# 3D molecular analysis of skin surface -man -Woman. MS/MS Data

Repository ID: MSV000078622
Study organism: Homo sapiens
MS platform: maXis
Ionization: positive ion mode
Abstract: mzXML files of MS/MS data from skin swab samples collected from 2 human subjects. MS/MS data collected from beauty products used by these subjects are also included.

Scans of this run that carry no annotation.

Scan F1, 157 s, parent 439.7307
{177.023,17  203.104,14  221.075,12  226.155,13  265.076,12  277.130,11  316.163,13  326.166,12  347.189,11  347.860,14  365.193,11  369.714,12  377.232,13  378.118,12  395.095,11  397.186,14  423.118,13  430.716,22  433.675,16  434.981,15  435.205,15  435.467,18  437.134,11  437.234,100}

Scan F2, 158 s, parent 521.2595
{129.105,42  131.046,51  137.878,51  139.084,52  150.053,41  175.132,38  197.100,54  201.121,40  210.124,38  211.099,100  215.994,43  229.170,37  236.013,44  237.993,41  243.818,48  245.019,51  267.154,42  281.133,56  311.077,40  313.183,45  351.067,41  389.938,41  409.182,39  439.175,38  444.211,60  462.044,43  468.672,47  513.277,56}

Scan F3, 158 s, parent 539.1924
{107.045,17  126.120,22  133.097,19  163.031,17  165.053,20  187.143,18  214.109,24  261.131,15  283.112,16  295.155,16  299.137,19  311.109,18  317.023,15  334.190,27  343.089,19  359.157,16  360.115,23  399.196,17  414.205,18  434.292,17  434.326,18  444.114,21  450.064,21  498.502,17  511.232,20  537.227,28  537.303,20  539.188,100}

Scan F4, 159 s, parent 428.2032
{97.057,23  124.998,23  143.110,20  165.113,16  184.070,22  202.104,23  216.141,20  221.114,18  226.128,21  227.069,31  227.108,16  241.119,18  241.147,16  242.130,22  245.153,18  305.090,23  317.675,21  368.834,20  377.688,31  383.216,20  387.995,18  391.189,23  410.209,25  425.225,18  425.785,26  425.850,60  426.255,26  428.203,100}

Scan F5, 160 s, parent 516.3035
{115.085,18  133.084,15  155.075,16  172.069,15  202.059,19  209.087,15  261.126,18  261.157,22  271.118,17  283.152,15  305.160,14  343.096,14  343.229,14  345.086,15  349.190,28  368.192,14  369.208,19  402.107,14  407.091,13  428.666,15  432.143,17  455.280,14  481.258,14  497.138,18  499.272,100  500.280,24  514.102,14  516.297,27}

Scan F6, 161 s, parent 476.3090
{95.063,27  129.103,28  133.082,24  139.037,35  145.048,37  165.083,24  181.070,27  191.158,30  221.137,46  293.001,33  297.161,29  298.154,31  299.055,28  309.045,25  353.222,30  374.131,29  378.195,25  383.095,29  385.217,24  408.099,24  414.707,26  439.212,25  441.271,25  459.275,100  460.291,31  472.575,41  472.761,30  476.308,44}

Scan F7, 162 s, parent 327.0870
{91.022,28  123.039,19  124.036,39  131.087,34  142.071,32  143.053,34  147.041,33  148.017,32  163.046,37  169.189,37  175.035,31  205.043,25  209.147,21  223.990,29  234.085,24  239.081,19  249.154,33  253.042,21  253.220,34  262.026,18  265.136,31  266.139,25  275.162,29  285.276,17  293.209,24  311.189,21  325.158,42  327.086,100}

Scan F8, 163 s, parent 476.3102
{120.854,15  133.082,32  167.910,18  177.110,16  178.115,16  181.062,19  193.081,19  220.070,19  221.134,31  285.115,18  289.117,14  304.927,17  305.090,14  309.187,15  317.147,15  340.855,24  376.220,18  389.149,14  391.118,21  415.247,18  416.245,17  441.280,14  459.278,100  459.375,23  460.273,24  461.293,17  464.421,16  476.307,28}

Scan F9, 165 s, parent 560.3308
{98.024,20  105.062,16  110.973,22  161.055,23  179.073,16  181.042,52  193.081,17  202.223,17  221.078,17  232.942,16  239.145,16  261.134,19  283.166,17  311.042,17  331.152,17  344.115,23  351.183,18  353.140,16  355.177,18  381.061,18  403.130,22  475.123,18  542.320,24  543.298,100  544.295,21  544.302,32  545.308,27  547.038,18}

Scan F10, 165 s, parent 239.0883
{91.049,14  111.075,14  115.045,11  130.075,7  130.993,10  131.078,13  147.072,10  157.067,11  158.070,28  165.096,9  166.141,15  170.977,11  171.978,15  173.133,12  174.067,14  175.074,13  189.094,14  190.097,10  196.126,11  199.055,10  204.178,14  205.080,9  207.089,12  219.100,72  220.100,10  237.063,10  237.114,12  239.088,100}

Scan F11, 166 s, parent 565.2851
{144.076,7  162.095,6  211.083,5  213.888,7  223.961,7  244.005,5  295.141,6  297.137,7  301.991,5  308.062,6  314.100,8  325.096,6  337.158,7  373.116,6  410.245,7  432.151,8  484.538,5  501.136,7  525.581,8  540.278,8  545.303,7  551.670,8  557.101,5  558.953,9  562.761,6  563.143,40  563.206,7  565.284,100}

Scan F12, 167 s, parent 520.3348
{131.068,34  133.082,39  167.083,14  175.097,15  185.077,14  189.086,20  194.999,14  214.057,14  218.947,16  219.099,38  221.138,19  237.100,15  258.082,16  283.145,14  293.127,14  309.188,16  321.129,16  327.134,21  415.254,29  442.279,14  473.021,16  494.475,15  498.497,16  500.272,14  503.304,100  504.309,32  509.330,16  520.330,80}

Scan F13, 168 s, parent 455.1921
{108.015,17  136.071,20  140.065,18  151.035,22  154.051,20  157.024,14  171.058,19  176.023,20  183.058,16  219.044,33  239.087,100  240.085,16  251.128,21  253.103,17  262.071,25  267.150,15  268.169,19  301.109,23  304.052,21  327.119,19  363.651,20  393.037,18  425.110,17  437.125,20  447.240,20  452.198,17  453.223,20  453.352,24}

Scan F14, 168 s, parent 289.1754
{125.089,24  129.067,20  129.085,20  130.046,100  132.064,30  133.067,24  140.102,27  144.095,36  144.995,26  147.072,24  149.107,19  160.132,71  168.935,36  197.119,28  207.143,29  212.128,28  242.152,17  247.095,26  253.150,31  254.130,21  270.190,23  272.147,31  273.216,35  287.052,23  289.171,28}

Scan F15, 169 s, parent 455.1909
{139.068,48  179.038,44  180.984,45  181.041,41  181.058,55  183.054,48  209.164,55  227.117,58  228.137,48  229.155,44  239.088,100  239.127,42  240.097,52  241.094,55  248.088,49  294.065,53  299.888,57  308.321,57  310.057,52  323.229,44  348.106,60  367.082,56  410.269,45  417.159,47  431.159,43  437.242,48  449.064,45  450.786,55}

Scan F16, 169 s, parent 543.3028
{133.086,49  181.045,73  182.052,51  198.934,39  199.052,55  199.999,70  207.074,47  219.099,63  235.006,62  248.966,39  283.142,49  289.148,55  301.106,38  325.085,60  325.139,44  343.096,51  344.174,54  356.690,45  358.199,48  382.200,44  407.196,49  407.746,52  410.955,46  480.471,76  504.947,45  533.113,49  541.261,100  543.306,46}

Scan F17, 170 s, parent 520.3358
{77.047,22  133.084,35  157.099,17  177.109,37  197.117,17  199.058,15  219.097,33  220.097,21  221.146,21  243.098,18  265.102,16  267.160,18  281.070,20  296.178,22  310.204,17  353.215,19  371.227,16  397.262,21  410.012,17  415.263,17  426.165,16  446.331,22  461.146,20  491.303,18  503.306,100  504.312,17  517.207,19  520.335,70}

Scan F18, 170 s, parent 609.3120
{139.040,12  141.044,11  161.060,12  181.046,9  196.056,13  211.086,11  247.139,10  255.057,12  257.152,12  262.068,13  263.103,10  267.118,9  281.136,9  291.110,11  303.050,11  306.193,11  325.211,10  340.179,11  355.203,9  367.196,10  389.117,11  393.064,11  396.096,10  425.122,12  470.890,13  543.785,9  607.267,11  609.309,100}

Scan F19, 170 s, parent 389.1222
{120.079,29  129.101,36  149.014,31  181.121,30  185.013,31  192.041,30  197.078,25  210.095,26  216.035,29  225.055,34  229.100,29  234.009,36  248.088,27  254.212,27  263.110,28  277.690,31  308.136,36  345.116,29  348.317,27  353.218,26  354.971,39  365.030,26  367.120,33  369.140,27  383.185,48  385.256,30  387.155,40  389.117,100}

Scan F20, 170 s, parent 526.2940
{106.033,45  120.079,42  126.048,49  131.084,48  136.068,40  137.052,49  151.038,53  181.043,43  196.107,60  207.097,51  219.106,49  226.901,48  233.103,41  237.118,48  239.078,40  240.134,46  250.085,46  279.130,55  281.140,42  283.152,43  284.165,41  325.100,40  433.729,47  468.483,54  475.179,45  502.558,51  524.159,41  526.291,100}

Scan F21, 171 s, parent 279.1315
{111.082,11  133.058,7  139.030,7  139.843,13  143.103,14  149.065,8  151.047,10  152.029,18  166.171,8  167.913,6  169.056,50  170.057,10  185.031,13  189.051,8  201.053,8  205.092,7  219.106,11  221.102,11  223.092,7  233.082,9  235.137,18  237.155,7  239.090,8  259.145,12  261.125,12  262.112,21  275.238,8  279.129,100}

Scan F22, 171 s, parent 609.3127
{133.090,6  137.057,6  151.809,7  166.084,7  181.049,9  207.094,5  215.098,5  219.109,6  231.032,5  255.105,7  280.143,5  322.171,5  323.158,5  326.127,5  341.157,5  353.195,14  365.188,5  368.017,7  371.173,5  383.204,5  399.176,6  434.251,5  435.185,5  521.093,5  541.083,9  560.021,6  605.968,6  609.310,100}

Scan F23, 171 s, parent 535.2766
{151.045,10  152.027,10  152.086,9  169.056,11  205.982,8  213.112,10  214.920,8  233.088,9  239.262,11  261.090,8  263.145,8  267.153,8  279.131,100  279.173,9  280.131,22  283.161,9  292.082,10  295.110,9  297.151,11  307.141,10  308.063,8  316.942,10  318.087,9  333.107,10  408.023,11  415.105,11  471.257,9  492.266,11}

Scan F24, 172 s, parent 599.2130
{140.046,52  145.062,43  155.113,46  176.028,64  181.050,49  188.029,45  202.028,54  208.044,48  233.082,52  267.102,70  280.120,45  305.136,48  356.236,55  357.119,51  357.205,44  406.201,60  416.180,47  417.695,56  436.178,46  437.163,67  451.179,63  476.069,61  480.115,70  538.771,63  540.375,56  587.331,57  596.638,72  599.211,100}

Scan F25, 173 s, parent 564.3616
{124.991,23  133.089,56  159.094,24  167.068,23  217.081,28  271.061,26  283.152,30  285.128,24  294.075,25  307.154,25  309.182,24  323.147,25  324.250,23  344.092,24  365.703,29  384.120,27  385.084,29  405.006,34  407.091,25  417.090,27  473.112,33  503.285,24  516.049,24  547.329,80  548.343,37  552.554,23  562.228,23  564.359,100}

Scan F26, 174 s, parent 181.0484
{108.022,7  111.033,12  113.961,10  116.059,7  119.004,11  123.002,9  126.026,10  137.020,8  138.032,9  140.074,5  141.954,7  142.036,11  147.041,7  152.113,6  153.050,14  159.011,8  171.066,8  181.047,100}

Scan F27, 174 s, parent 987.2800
{129.101,6  181.048,13  199.060,9  220.052,7  225.061,6  240.998,6  257.162,6  319.074,6  323.111,7  343.102,7  345.219,6  407.195,7  454.181,8  490.109,6  505.130,100  505.386,7  506.137,16  508.127,6  520.153,6  552.067,7  555.964,6  565.053,7  583.263,6  606.217,7  730.656,6  808.777,7  811.700,8  902.617,6}

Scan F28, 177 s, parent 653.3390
{199.111,4  204.036,5  209.038,4  225.141,4  246.026,4  262.135,5  279.081,4  307.193,4  317.158,4  323.251,4  351.180,4  366.983,4  384.904,5  408.727,4  471.334,4  474.129,5  482.132,5  587.013,4  599.601,4  612.116,4  618.613,5  620.312,4  633.349,5  650.193,4  650.375,4  650.403,4  650.945,5  653.335,100}

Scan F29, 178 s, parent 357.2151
{101.019,15  143.093,32  153.087,13  160.149,18  175.145,15  195.068,13  202.113,15  216.132,16  223.919,20  227.174,13  249.142,13  250.151,28  268.111,14  271.189,16  279.124,13  299.086,19  309.115,12  312.106,16  314.025,15  328.117,15  329.084,13  337.213,16  339.121,17  341.295,15  343.155,14  344.107,15  355.201,17  357.213,100}

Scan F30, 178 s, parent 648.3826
{111.046,17  129.100,15  155.070,12  213.082,13  219.062,13  250.129,15  251.021,12  265.176,14  347.148,12  349.176,12  355.020,15  355.222,14  356.033,12  367.177,16  379.167,16  389.120,21  461.471,20  501.969,12  605.022,13  613.343,18  631.354,100  632.352,12  638.293,14  638.992,15  646.146,15  646.378,36  646.611,17  648.384,44}

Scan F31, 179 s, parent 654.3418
{124.085,57  151.033,53  181.047,47  182.053,54  197.981,41  233.896,55  267.153,56  285.034,58  287.057,46  297.144,41  325.193,40  343.107,46  351.119,62  358.934,43  363.180,64  371.100,70  373.188,41  383.188,45  441.250,38  444.085,62  515.185,49  521.524,40  555.683,48  605.316,54  638.188,43  642.120,46  652.327,68  654.341,100}

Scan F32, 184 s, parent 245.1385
{91.047,11  97.098,9  98.863,10  98.983,12  107.043,9  107.078,7  110.033,10  111.075,9  125.091,37  135.081,11  136.092,10  142.915,5  143.107,8  144.085,9  170.852,9  171.099,27  172.100,10  184.949,10  189.102,12  191.108,8  191.133,12  205.077,13  210.124,14  214.089,14  225.150,11  227.124,34  228.134,10  245.135,100}

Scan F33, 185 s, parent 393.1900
{115.950,13  139.084,16  169.109,14  175.145,14  177.791,15  178.155,17  196.045,14  207.143,18  209.089,16  220.114,16  227.077,13  241.069,13  251.102,16  259.067,15  308.167,24  311.231,18  327.115,17  331.192,14  332.936,17  337.114,14  337.161,17  341.160,18  349.097,18  369.262,15  375.213,17  391.215,15  391.480,13  393.186,100}

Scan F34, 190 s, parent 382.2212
{100.042,44  107.076,48  114.086,49  132.980,45  146.015,54  171.100,54  183.099,50  197.103,45  218.094,53  219.118,64  229.088,46  239.145,50  241.131,54  249.139,86  254.141,52  263.149,66  271.065,59  275.202,44  281.123,57  285.162,53  290.116,50  311.018,55  353.091,47  362.722,56  365.201,53  371.188,51  373.210,100  374.212,51}

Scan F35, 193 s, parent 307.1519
{107.043,12  137.031,14  143.091,20  158.990,12  176.993,20  181.051,16  207.034,3  210.118,14  253.258,18  259.099,14  263.100,15  265.128,11  273.057,4  286.096,17  288.126,13  288.211,22  289.131,13  291.151,14  305.133,27  307.149,100}

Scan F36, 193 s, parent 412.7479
{83.026,20  133.084,20  159.830,23  173.078,31  181.049,25  182.051,20  219.082,25  220.032,26  230.113,22  285.168,23  296.151,25  309.164,19  327.915,26  344.244,22  360.251,20  364.710,24  365.090,23  365.201,28  374.085,26  374.192,21  381.189,21  392.169,23  393.076,21  397.063,21  404.228,100  404.734,39  405.242,28  411.231,28}

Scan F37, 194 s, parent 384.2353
{93.939,56  109.058,58  155.095,59  157.966,42  173.091,40  177.106,68  217.078,53  217.157,59  221.137,56  241.125,52  265.163,69  305.177,42  309.111,66  323.226,100  331.699,64  344.041,54  352.265,67  363.214,54  365.201,52  367.074,46  367.177,60  367.219,52  373.220,56  381.177,88  382.137,54  382.192,46  382.222,55  384.232,51}

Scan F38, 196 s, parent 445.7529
{156.068,34  230.110,40  233.072,35  265.134,39  267.098,33  274.140,49  296.149,46  309.174,34  335.067,34  336.099,37  340.171,43  349.172,49  351.746,40  352.101,49  360.734,34  379.183,36  391.212,42  393.226,57  405.470,35  411.156,34  415.721,34  426.740,38  427.069,34  427.203,45  437.232,100  437.733,63  438.176,34  438.739,35}

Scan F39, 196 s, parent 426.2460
{133.081,100  212.113,43  221.081,40  232.077,40  240.097,42  245.140,34  254.142,39  265.166,42  283.162,35  285.165,36  307.162,40  315.116,40  334.190,35  345.138,37  375.128,39  382.207,35  395.732,45  405.166,38  406.276,45  406.922,36  409.186,37  415.226,77  415.731,41  417.219,41  423.195,36  423.237,52  424.255,37  426.251,69}

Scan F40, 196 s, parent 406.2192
{133.079,100  141.098,49  171.136,61  177.118,71  211.091,51  220.126,59  221.137,59  223.062,69  249.107,53  256.151,53  263.122,51  266.065,63  272.124,69  281.180,53  313.222,65  321.204,52  333.085,54  351.242,60  355.080,54  358.395,59  359.190,58  387.098,58  387.160,59  395.217,52  395.716,51  404.206,58  404.257,69  404.714,84}

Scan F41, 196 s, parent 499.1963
{93.864,4  107.048,4  165.088,5  166.926,5  175.079,5  181.041,5  185.077,4  193.078,4  232.101,5  247.085,4  259.051,6  259.093,6  266.975,5  275.096,5  315.158,4  317.171,4  331.119,7  371.196,5  376.097,6  390.237,5  456.202,4  466.151,5  473.913,4  496.172,5  497.174,11  497.230,7  497.265,4  499.194,100}

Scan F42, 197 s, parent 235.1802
{107.078,67  119.084,98  120.085,30  137.094,87  175.147,89  176.145,100  192.089,15  192.970,70  195.102,67  217.095,100  219.065,74  219.206,81  233.107,87  233.160,91  235.176,96}

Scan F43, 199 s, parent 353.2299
{98.972,11  117.977,22  118.876,15  152.981,21  179.083,18  181.070,9  204.829,23  205.154,17  217.891,18  222.153,16  264.282,11  277.113,16  281.046,16  289.080,27  291.239,15  297.065,20  309.045,21  315.112,15  315.201,20  319.145,21  321.107,17  335.228,14  335.381,21  336.135,18  336.208,16  351.178,100  351.204,40  351.291,14}

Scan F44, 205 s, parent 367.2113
{117.028,11  125.094,14  125.134,14  151.038,17  153.094,14  182.092,11  222.124,13  223.145,15  229.149,11  231.063,14  231.141,12  231.172,11  235.049,15  243.085,16  251.123,17  280.040,11  292.150,15  293.127,13  305.150,16  309.166,22  310.163,11  313.060,16  321.036,16  333.656,18  349.194,12  365.136,19  365.194,45  367.208,100}

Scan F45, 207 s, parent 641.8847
{133.081,52  194.122,52  211.091,56  249.079,48  251.125,56  255.124,65  305.142,52  337.136,54  340.033,55  345.167,47  349.183,48  352.056,47  353.125,58  360.187,52  386.096,61  420.213,53  437.229,46  489.699,62  493.277,66  581.284,47  594.641,49  618.687,48  633.897,61  635.341,61  636.987,49  637.331,55  639.863,52  641.881,100}

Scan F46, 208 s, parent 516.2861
{122.058,12  187.064,12  193.122,12  203.102,11  209.147,13  211.086,12  211.167,12  310.176,14  337.202,12  340.128,14  343.089,12  364.722,14  383.738,14  395.237,14  406.136,12  417.756,12  427.271,13  443.104,12  483.225,24  483.785,12  499.782,12  505.290,46  505.790,24  513.268,14  513.304,12  513.804,39  514.314,21  516.280,100}

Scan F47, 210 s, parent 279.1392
{89.062,79  94.974,71  107.078,52  117.069,69  121.099,76  133.060,97  140.114,62  141.084,59  149.095,59  161.085,50  168.886,36  176.039,60  176.076,26  176.108,12  192.048,66  196.056,53  207.097,52  218.085,40  223.035,100  225.082,62  234.082,76  237.125,52  238.091,93  239.136,22  240.758,40  277.094,67}

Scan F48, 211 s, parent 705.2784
{95.048,14  155.060,16  163.089,15  177.093,15  181.048,100  182.051,27  199.057,15  219.106,23  225.097,19  241.045,14  241.100,15  296.147,18  311.126,14  315.989,15  325.146,14  343.098,39  345.172,17  410.221,14  477.137,14  553.195,16  606.350,18  655.349,17  659.672,19  668.369,19  695.883,14  699.399,14  700.073,21  703.051,17}

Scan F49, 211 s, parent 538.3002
{172.056,50  175.098,52  195.121,38  209.985,54  233.078,42  258.018,41  265.134,38  271.150,46  272.198,83  280.143,42  307.078,43  309.178,50  310.211,42  318.087,41  325.146,44  329.095,41  352.191,40  393.234,44  413.104,49  480.477,42  492.548,38  513.268,53  514.260,42  527.312,45  535.292,57  535.811,72  536.319,48  538.296,100}

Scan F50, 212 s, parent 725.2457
{119.080,29  131.064,27  133.093,32  214.109,28  219.091,27  238.115,26  283.169,28  287.151,26  312.085,24  316.187,26  323.124,33  327.223,31  339.149,26  343.087,34  349.172,27  376.212,24  382.071,27  528.409,26  582.316,31  624.482,30  633.942,31  718.890,30  721.390,65  721.772,42  721.883,100  722.721,26  723.379,28  725.245,78}

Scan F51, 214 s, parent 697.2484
{128.157,35  133.084,30  137.057,31  151.040,27  155.065,27  168.111,36  220.103,31  250.142,41  260.090,28  263.055,26  283.176,27  298.673,31  321.157,28  321.914,31  339.152,38  368.166,31  394.209,28  478.716,29  526.545,28  617.233,29  618.282,43  632.680,36  654.743,35  656.858,38  667.885,50  693.277,33  694.870,35  697.252,100}
